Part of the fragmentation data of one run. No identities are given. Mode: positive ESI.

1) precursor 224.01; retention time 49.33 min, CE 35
182.91|999, 207.13|520, 200.42|302, 120.97|106, 192.06|93, 87.03|87, 167.58|72, 207.96|45, 124.08|36, 135.98|33

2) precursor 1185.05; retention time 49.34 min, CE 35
603.67|999, 719.88|823, 938.56|761

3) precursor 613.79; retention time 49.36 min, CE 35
553.52|999, 613.58|981, 534.54|760, 357.29|733, 176.96|534

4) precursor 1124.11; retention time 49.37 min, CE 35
595.67|999, 516.34|982, 1103.30|632, 892.48|573, 675.18|532, 779.09|449, 1104.15|269

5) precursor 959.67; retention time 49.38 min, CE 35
890.66|999, 309.16|314, 594.36|258, 938.97|100

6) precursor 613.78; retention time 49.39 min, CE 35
369.35|999, 397.14|432, 604.39|355, 455.45|230, 301.35|186, 376.83|171, 297.31|151, 321.83|72

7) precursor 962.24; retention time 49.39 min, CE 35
714.98|999

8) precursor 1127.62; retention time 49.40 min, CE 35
663.37|999, 569.75|320, 753.67|145

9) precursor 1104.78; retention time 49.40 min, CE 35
1095.90|999, 1032.92|456, 776.37|112

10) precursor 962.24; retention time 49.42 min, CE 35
434.16|999

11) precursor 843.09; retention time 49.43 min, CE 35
821.55|999, 713.94|404

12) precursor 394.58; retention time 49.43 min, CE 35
349.47|999, 377.31|991, 159.05|658, 197.17|410, 311.81|407, 216.91|314, 165.33|313, 145.30|298, 239.20|252, 357.16|224, 173.32|187, 150.99|178, 203.04|99, 376.14|99

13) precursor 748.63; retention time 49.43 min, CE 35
703.90|999

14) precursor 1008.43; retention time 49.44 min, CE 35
965.10|999, 909.71|358, 281.81|216

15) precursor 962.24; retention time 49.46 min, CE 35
915.75|999, 809.32|738, 935.54|713, 849.35|615, 925.64|527, 962.44|223, 716.41|212

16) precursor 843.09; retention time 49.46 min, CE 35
784.81|999, 736.13|590, 758.14|485, 824.47|378, 662.18|354

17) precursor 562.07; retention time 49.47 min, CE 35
327.08|999, 545.00|671, 541.93|558, 372.18|387

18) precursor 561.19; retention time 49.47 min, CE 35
543.04|999, 518.23|246, 529.74|169, 552.72|104, 451.89|81, 545.79|51, 302.85|49, 515.12|49, 459.42|46, 534.16|46, 538.62|29, 541.15|24, 415.09|22

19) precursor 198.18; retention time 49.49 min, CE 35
120.97|999, 82.94|975, 180.06|745, 96.89|693, 125.08|673, 69.01|632, 163.06|599, 141.99|539, 94.96|490, 109.16|489, 157.06|386, 156.35|379, 114.01|371, 106.90|325, 124.17|290, 100.03|280, 85.90|279, 135.00|279, 80.98|244, 111.12|241, 93.05|241, 99.22|181

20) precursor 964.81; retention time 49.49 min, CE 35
964.56|999, 853.89|964, 882.60|276

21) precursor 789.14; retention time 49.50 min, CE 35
726.06|999, 735.90|767, 303.25|732, 506.37|706, 530.22|296, 351.33|180

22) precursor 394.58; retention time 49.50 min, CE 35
377.33|999, 339.29|341, 154.90|301, 235.93|263, 264.28|237, 308.98|236, 353.03|221, 177.09|192, 291.85|190, 364.96|188, 351.39|173, 268.17|141, 376.14|124, 150.19|123, 345.12|123, 213.32|116, 260.42|109, 194.84|82, 208.16|75

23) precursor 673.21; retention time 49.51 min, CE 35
577.29|999, 654.74|999, 546.43|751, 413.11|631, 544.01|259, 419.82|236

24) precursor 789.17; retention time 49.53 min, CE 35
759.72|999, 771.29|658, 296.73|270

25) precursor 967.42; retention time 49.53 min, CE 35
750.49|999, 847.96|987

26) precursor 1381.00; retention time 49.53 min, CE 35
820.94|999

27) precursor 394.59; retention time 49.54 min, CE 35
366.54|999, 376.70|766, 313.15|625, 254.12|558, 211.28|327, 287.37|213, 335.41|194

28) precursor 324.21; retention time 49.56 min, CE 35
268.15|999, 212.16|47

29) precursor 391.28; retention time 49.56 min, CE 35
149.06|999, 374.19|934, 279.74|882, 357.20|697, 375.04|384, 163.13|361, 204.29|293, 166.98|187, 280.35|175, 360.98|157, 343.14|145, 329.31|119

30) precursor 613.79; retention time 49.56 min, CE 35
594.97|999, 218.49|701, 514.94|486, 420.09|380, 531.11|374, 577.24|300, 339.54|285, 473.51|245, 568.21|215, 511.09|174, 550.04|150, 327.18|141, 429.33|136, 453.41|116, 251.34|85, 548.12|85

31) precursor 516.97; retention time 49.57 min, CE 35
234.43|999, 499.36|913, 494.02|637, 264.95|444

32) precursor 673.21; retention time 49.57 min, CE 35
670.31|999, 655.53|965, 425.24|521, 629.59|484

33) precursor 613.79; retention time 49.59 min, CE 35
590.42|999, 455.20|609, 353.01|370, 358.06|330, 343.23|297, 306.56|263, 570.11|263

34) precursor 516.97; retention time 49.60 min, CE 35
397.08|999, 439.97|549, 358.06|410, 458.61|380, 351.20|275, 481.02|223

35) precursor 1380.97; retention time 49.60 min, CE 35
536.95|999

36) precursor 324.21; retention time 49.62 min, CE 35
268.14|999

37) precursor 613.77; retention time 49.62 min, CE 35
573.89|999, 551.41|349, 325.11|334, 353.34|193, 596.15|137, 570.24|132

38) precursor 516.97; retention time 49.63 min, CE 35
471.58|999, 323.96|454, 499.30|292

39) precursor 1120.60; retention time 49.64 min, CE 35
354.20|999, 515.21|560

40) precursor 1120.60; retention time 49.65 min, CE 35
872.11|999, 846.67|893, 1056.23|192

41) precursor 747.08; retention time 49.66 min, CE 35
225.76|999, 729.38|624, 690.58|583, 610.66|435, 653.08|435, 422.11|386

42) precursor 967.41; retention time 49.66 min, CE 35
896.02|999, 510.45|832, 679.61|744, 833.93|704, 790.78|372

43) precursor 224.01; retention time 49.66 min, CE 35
182.96|999, 207.17|408, 200.91|112, 206.34|102, 204.06|70, 177.99|51, 224.07|48, 149.05|33, 164.10|27

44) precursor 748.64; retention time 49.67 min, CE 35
623.49|999

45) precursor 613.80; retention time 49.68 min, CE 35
605.44|999, 243.36|878, 515.14|753, 454.21|559

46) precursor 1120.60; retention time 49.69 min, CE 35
900.33|999, 740.97|469

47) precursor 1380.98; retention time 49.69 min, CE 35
434.69|999, 446.71|997, 509.41|858, 860.54|787

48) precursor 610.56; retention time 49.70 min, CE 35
484.69|999, 395.25|376, 315.21|314, 564.96|283, 239.14|258

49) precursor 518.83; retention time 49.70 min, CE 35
501.12|999, 248.23|828, 500.14|387, 403.57|348

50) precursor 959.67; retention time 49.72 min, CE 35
593.37|999

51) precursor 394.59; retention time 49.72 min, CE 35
377.37|999, 336.15|267, 202.95|204, 283.61|165, 353.90|161, 347.13|134, 265.89|100, 265.19|95, 379.93|88, 303.97|82, 245.13|82, 305.40|77, 358.84|53

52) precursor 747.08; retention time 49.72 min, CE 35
724.76|999, 658.62|347, 729.37|278, 310.10|168

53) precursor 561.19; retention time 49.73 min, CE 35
487.20|999

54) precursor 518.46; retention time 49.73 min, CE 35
488.68|999, 465.44|896, 473.83|464, 458.73|440, 500.87|431, 447.04|355, 498.06|329, 451.36|292, 459.66|253, 249.34|89

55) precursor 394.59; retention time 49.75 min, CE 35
377.45|999, 307.35|721, 358.58|700, 359.33|459, 216.82|423, 352.92|406, 300.04|312, 149.01|259, 339.33|230, 376.26|227, 169.29|227, 198.72|212, 201.15|199, 349.18|185

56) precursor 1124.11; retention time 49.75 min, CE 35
1106.60|999, 992.05|591

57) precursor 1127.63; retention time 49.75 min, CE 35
798.72|999, 1055.32|725

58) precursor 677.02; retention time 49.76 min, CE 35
642.93|999, 617.04|990, 639.52|484, 559.03|369, 658.68|341, 349.52|315, 182.10|251, 232.62|132, 366.00|110

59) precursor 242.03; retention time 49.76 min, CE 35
200.86|999, 214.42|274, 141.98|256, 178.08|169, 224.08|160, 206.03|150, 221.69|136, 225.10|126, 177.23|113, 223.07|98, 187.28|87, 140.09|83, 149.13|82, 241.97|78, 113.09|63, 185.68|58, 82.98|58, 199.90|39

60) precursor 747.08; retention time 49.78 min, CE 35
657.58|999, 706.03|838

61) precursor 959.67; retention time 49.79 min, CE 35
945.59|999, 832.53|373, 914.02|331, 844.83|250

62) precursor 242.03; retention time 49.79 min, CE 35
225.06|999, 200.87|282, 223.95|231

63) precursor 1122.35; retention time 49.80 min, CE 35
990.13|999, 1087.06|360, 1122.14|214, 778.23|120, 889.82|95, 677.64|80, 877.94|72, 559.25|56, 859.32|50, 991.15|44, 679.05|37, 765.96|33, 969.76|25

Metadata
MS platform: LTQ-FT (Thermo Fisher Scientific)
Run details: a blank or control run
Data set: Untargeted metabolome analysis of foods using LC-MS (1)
